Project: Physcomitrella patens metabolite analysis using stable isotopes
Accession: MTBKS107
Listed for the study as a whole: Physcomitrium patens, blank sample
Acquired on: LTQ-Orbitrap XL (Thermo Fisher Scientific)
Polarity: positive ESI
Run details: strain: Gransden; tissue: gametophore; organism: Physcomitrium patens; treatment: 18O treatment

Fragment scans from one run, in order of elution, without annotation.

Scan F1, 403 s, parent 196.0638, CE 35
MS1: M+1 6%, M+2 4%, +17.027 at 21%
- up to 20%: 70.0707 / 134.1727 / 173.0921 / 178.0982
- over 20%: 100.0204 / 108.0666 / 152.0978

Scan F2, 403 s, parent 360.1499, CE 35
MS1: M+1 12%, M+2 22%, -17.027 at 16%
- up to 20%: 200.1190 / 288.8971 / 291.0474 / 308.8925 / 326.1132 / 344.1701
- over 20%: 281.0884 / 326.8395 / 344.8075

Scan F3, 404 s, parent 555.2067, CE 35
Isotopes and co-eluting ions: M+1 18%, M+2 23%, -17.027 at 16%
- up to 20%: 196.1791 / 213.1711 / 306.8895 / 332.9929 / 336.8295 / 357.2715 / 370.0158 / 375.8058 / 536.4295 / 537.3481
- over 20%: 277.0309 / 375.0479 / 393.0809 / 396.9867 / 457.0351

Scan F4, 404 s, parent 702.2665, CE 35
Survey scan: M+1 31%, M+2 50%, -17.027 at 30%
- up to 20%: 251.1101 / 283.1375 / 500.0784
- over 20%: 358.8785 / 430.8777 / 448.4553 / 462.4700 / 479.7993 / 493.8082 / 507.3679 / 518.9008 / 522.0045 / 594.1796 / 595.2820 / 604.0471 / 612.3079 / 641.8615 / 666.0388 / 666.8867 / 683.6795

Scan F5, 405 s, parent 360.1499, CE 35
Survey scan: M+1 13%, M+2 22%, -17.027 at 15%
- up to 20%: 180.0818 / 198.1308 / 276.9512 / 288.8516 / 306.8655 / 324.0776
- over 20%: 324.8331 / 342.2607 / 342.8801

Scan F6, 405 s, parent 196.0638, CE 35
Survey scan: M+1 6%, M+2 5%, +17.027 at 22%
- up to 20%: 134.0842 / 139.0892 / 155.0484 / 173.2191 / 178.1374
- over 20%: 100.1207 / 107.9831 / 114.0791 / 152.0919

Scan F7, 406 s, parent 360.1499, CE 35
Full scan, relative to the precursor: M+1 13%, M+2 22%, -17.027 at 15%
- up to 20%: 272.1765 / 278.7611 / 291.0490 / 308.9382
- over 20%: 281.1327 / 326.7579 / 344.3949 / 345.0640

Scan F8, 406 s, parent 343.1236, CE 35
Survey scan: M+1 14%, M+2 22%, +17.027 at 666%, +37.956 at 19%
- up to 20%: 127.0720 / 129.9996 / 144.8562 / 148.1530 / 213.1715 / 294.2505 / 297.2228 / 301.9797 / 325.7901
- over 20%: 196.0424 / 283.0507 / 324.8771

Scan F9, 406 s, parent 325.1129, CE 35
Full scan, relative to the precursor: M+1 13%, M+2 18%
- up to 20%: 97.0981 / 109.1144 / 204.1378 / 247.0679 / 253.1324 / 258.2152 / 276.8681 / 278.9919 / 306.3737
- over 20%: 127.0889 / 145.1027 / 162.9974 / 258.9388 / 271.0904 / 289.0772 / 306.9811

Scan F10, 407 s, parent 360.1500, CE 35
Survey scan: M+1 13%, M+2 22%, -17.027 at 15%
- up to 20%: 180.0553 / 198.2086 / 276.9865 / 289.0640 / 307.0633 / 324.0168 / 342.2241
- over 20%: 324.8494 / 342.8243

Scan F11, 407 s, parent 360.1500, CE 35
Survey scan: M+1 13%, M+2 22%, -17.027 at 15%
- up to 20%: 200.1520 / 272.1873 / 281.1358 / 291.1539 / 308.7230
- over 20%: 326.1976 / 326.8361 / 344.3069 / 345.0096

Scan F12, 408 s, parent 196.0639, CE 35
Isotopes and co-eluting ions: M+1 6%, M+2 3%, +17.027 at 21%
- up to 20%: 70.0464 / 134.1538 / 138.1546 / 139.1707 / 155.0195 / 173.1419 / 178.0150
- over 20%: 100.0532 / 108.0378 / 114.0694 / 152.0709

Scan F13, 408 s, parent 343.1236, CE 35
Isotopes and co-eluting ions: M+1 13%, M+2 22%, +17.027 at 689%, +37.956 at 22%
- up to 20%: 213.2247 / 259.1205 / 276.9727 / 279.2211 / 288.9533 / 297.1586 / 301.8973 / 305.8510 / 306.8368 / 319.9031 / 325.7785
- over 20%: 196.1595 / 283.2967 / 324.7881

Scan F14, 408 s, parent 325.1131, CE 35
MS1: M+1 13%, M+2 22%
- up to 20%: 96.9773 / 109.1052 / 204.1546 / 246.8849 / 258.2404 / 258.9468 / 277.0513 / 279.0617
- over 20%: 127.0453 / 145.0499 / 163.1432 / 271.0998 / 288.3612 / 289.0734 / 307.0515

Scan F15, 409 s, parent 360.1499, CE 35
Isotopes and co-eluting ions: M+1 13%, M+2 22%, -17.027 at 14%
- up to 20%: 180.0980 / 198.1350 / 276.9651 / 288.9915 / 306.9276
- over 20%: 324.2066 / 324.8955 / 342.2283 / 342.8877

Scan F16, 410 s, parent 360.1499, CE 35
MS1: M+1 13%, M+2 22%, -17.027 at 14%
- up to 20%: 200.1685 / 272.0654 / 278.6894 / 281.1516 / 291.0695 / 308.9543 / 326.1267 / 343.6771
- over 20%: 326.8854 / 344.7940

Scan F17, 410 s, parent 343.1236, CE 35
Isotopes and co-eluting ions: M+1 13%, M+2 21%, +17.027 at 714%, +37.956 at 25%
- up to 20%: 163.0795 / 255.3116 / 259.0059 / 268.9513 / 271.1656 / 288.7646 / 294.9763 / 305.2129 / 311.1863 / 312.9560 / 319.9597 / 327.3380 / 334.3036
- over 20%: 196.2068 / 283.2083 / 297.0835 / 301.9685 / 324.9278

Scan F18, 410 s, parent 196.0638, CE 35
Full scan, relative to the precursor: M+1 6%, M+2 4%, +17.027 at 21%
- up to 20%: 134.0703 / 138.1263 / 139.0922 / 154.9606 / 173.1120 / 178.0504
- over 20%: 100.0357 / 108.0253 / 114.0950 / 152.1788

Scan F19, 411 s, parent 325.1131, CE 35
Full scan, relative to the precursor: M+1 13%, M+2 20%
- up to 20%: 97.1177 / 109.0375 / 147.1277 / 204.1956 / 230.1846 / 247.2098 / 253.0532 / 259.0107 / 261.0224 / 270.9579 / 277.1843 / 279.0621 / 306.2642 / 307.9578
- over 20%: 127.0252 / 145.1453 / 162.9246 / 258.2693 / 288.2162 / 288.9894 / 306.9646

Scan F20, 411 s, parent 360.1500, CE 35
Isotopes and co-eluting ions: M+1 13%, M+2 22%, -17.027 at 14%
- up to 20%: 180.1121 / 198.1771 / 276.7656 / 289.0473 / 306.9837
- over 20%: 324.3083 / 324.9218 / 342.7239

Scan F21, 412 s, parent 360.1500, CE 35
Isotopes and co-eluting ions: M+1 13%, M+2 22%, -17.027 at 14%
- up to 20%: 182.1801 / 281.2261 / 288.9767 / 291.0795 / 309.0986 / 343.8398
- over 20%: 326.1653 / 326.8585 / 344.7359

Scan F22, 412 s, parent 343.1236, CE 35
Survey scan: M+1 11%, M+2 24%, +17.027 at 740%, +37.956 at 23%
- up to 20%: 148.1705 / 162.9389 / 245.0159 / 276.7809 / 297.0631 / 307.0715 / 311.1078 / 313.1508 / 314.9146 / 319.6899 / 324.1837 / 326.0615 / 334.3875
- over 20%: 196.1519 / 283.1850 / 288.8940 / 302.0334 / 324.8967

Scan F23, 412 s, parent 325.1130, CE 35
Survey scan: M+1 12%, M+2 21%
- up to 20%: 97.0832 / 109.0744 / 147.1543 / 246.8877 / 260.3289 / 261.1230 / 276.9703 / 280.0684 / 296.8682
- over 20%: 127.0428 / 144.9734 / 163.0021 / 258.1886 / 259.0197 / 270.9431 / 279.0910 / 288.8766 / 307.0394

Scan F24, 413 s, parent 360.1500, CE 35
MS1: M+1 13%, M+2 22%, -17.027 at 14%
- up to 20%: 181.0194 / 198.1985 / 278.1199 / 289.8099 / 300.9283 / 306.9670 / 307.9237 / 319.8575
- over 20%: 325.1307 / 326.0517 / 343.0698 / 343.8630

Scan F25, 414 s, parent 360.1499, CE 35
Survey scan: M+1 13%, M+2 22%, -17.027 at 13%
- up to 20%: 281.0764 / 290.9715 / 308.3725 / 309.0222 / 326.1276 / 343.9529
- over 20%: 326.8077 / 344.8717

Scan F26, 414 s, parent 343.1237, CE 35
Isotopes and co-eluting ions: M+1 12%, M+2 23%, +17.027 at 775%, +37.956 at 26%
- up to 20%: 195.7643 / 213.2609 / 243.1990 / 255.1571 / 259.1555 / 282.1531 / 289.0392 / 298.2494 / 311.2445 / 312.8665 / 315.2108 / 319.7515 / 325.9366 / 327.0456
- over 20%: 283.2536 / 297.0546 / 301.8738 / 324.9752

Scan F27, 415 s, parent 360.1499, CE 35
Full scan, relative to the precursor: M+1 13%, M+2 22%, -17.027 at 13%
- up to 20%: 198.1448 / 288.9377 / 289.9607 / 307.9265 / 315.0261
- over 20%: 325.1150 / 325.8935 / 343.2626 / 344.0587

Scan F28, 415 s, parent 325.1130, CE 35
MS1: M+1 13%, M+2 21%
- up to 20%: 97.1054 / 109.0956 / 204.1193 / 247.1044 / 252.9329 / 260.2442 / 261.1143 / 271.1040 / 276.9530 / 280.2393 / 284.0214 / 288.2567 / 306.3243
- over 20%: 127.1455 / 144.9757 / 162.9683 / 258.2002 / 259.1431 / 279.1972 / 288.9772 / 306.9847

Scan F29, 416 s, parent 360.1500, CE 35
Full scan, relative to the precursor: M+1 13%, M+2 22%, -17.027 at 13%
- up to 20%: 180.1178 / 281.1303 / 291.0427 / 308.7603 / 325.9722 / 343.9929
- over 20%: 326.9095 / 344.8830

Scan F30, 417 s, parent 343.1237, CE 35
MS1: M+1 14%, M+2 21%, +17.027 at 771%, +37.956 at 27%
- up to 20%: 148.1729 / 196.1177 / 228.9301 / 269.1033 / 281.1470 / 282.2645 / 287.0821 / 301.2703 / 306.9978 / 311.1220 / 314.8531 / 319.7962 / 323.1220 / 326.0840 / 326.7949
- over 20%: 283.2115 / 288.9434 / 297.1178 / 299.0935 / 302.0307 / 324.9046

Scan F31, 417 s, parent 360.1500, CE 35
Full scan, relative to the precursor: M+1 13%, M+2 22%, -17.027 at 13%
- up to 20%: 277.3083 / 280.2083 / 288.9827 / 290.0722 / 301.1633 / 307.9541 / 314.9560 / 325.2895
- over 20%: 325.9348 / 343.4061 / 344.0342

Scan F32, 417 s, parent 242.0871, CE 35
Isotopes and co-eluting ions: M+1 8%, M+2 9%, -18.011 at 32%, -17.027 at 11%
- up to 20%: 189.0373 / 196.1453 / 200.9965 / 206.1900 / 206.9546 / 210.1505
- over 20%: 197.0425 / 224.0447 / 224.9715

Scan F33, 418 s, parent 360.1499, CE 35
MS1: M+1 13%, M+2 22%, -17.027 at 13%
- up to 20%: 163.0085 / 180.0786 / 198.2142 / 276.8762 / 289.1049 / 307.0196 / 342.0381
- over 20%: 324.3112 / 324.9490 / 342.7865

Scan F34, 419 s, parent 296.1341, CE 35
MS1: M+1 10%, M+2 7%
- up to 20%: 116.1159 / 176.1503 / 260.2513 / 278.1259
- over 20%: 134.0847

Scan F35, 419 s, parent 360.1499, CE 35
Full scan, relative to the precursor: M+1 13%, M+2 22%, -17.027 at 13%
- up to 20%: 200.1821 / 278.7742 / 281.0222 / 290.8132 / 306.7755 / 308.8349 / 325.8487
- over 20%: 326.7328 / 344.2142 / 344.8234

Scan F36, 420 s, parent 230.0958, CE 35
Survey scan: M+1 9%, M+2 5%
- up to 20%: 127.0433
- over 20%: 186.1827

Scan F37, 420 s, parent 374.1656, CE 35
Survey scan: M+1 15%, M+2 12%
- up to 20%: 163.0630 / 181.0176 / 238.1506 / 311.1233 / 337.3009 / 355.6714
- over 20%: 176.9342 / 338.2186 / 338.8981 / 356.6909

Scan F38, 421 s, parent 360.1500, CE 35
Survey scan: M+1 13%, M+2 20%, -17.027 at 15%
- up to 20%: 162.9998 / 180.1124 / 198.1565 / 276.8712 / 289.1038 / 307.0209 / 342.0946
- over 20%: 324.1269 / 324.9451 / 342.9003

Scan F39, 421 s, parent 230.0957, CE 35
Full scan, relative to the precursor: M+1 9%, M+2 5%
- up to 20%: 127.0572
- over 20%: 186.1328

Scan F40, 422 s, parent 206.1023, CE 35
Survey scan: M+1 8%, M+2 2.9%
- up to 20%: 84.0573 / 142.1212
- over 20%: 160.1018 / 170.1361 / 188.1309
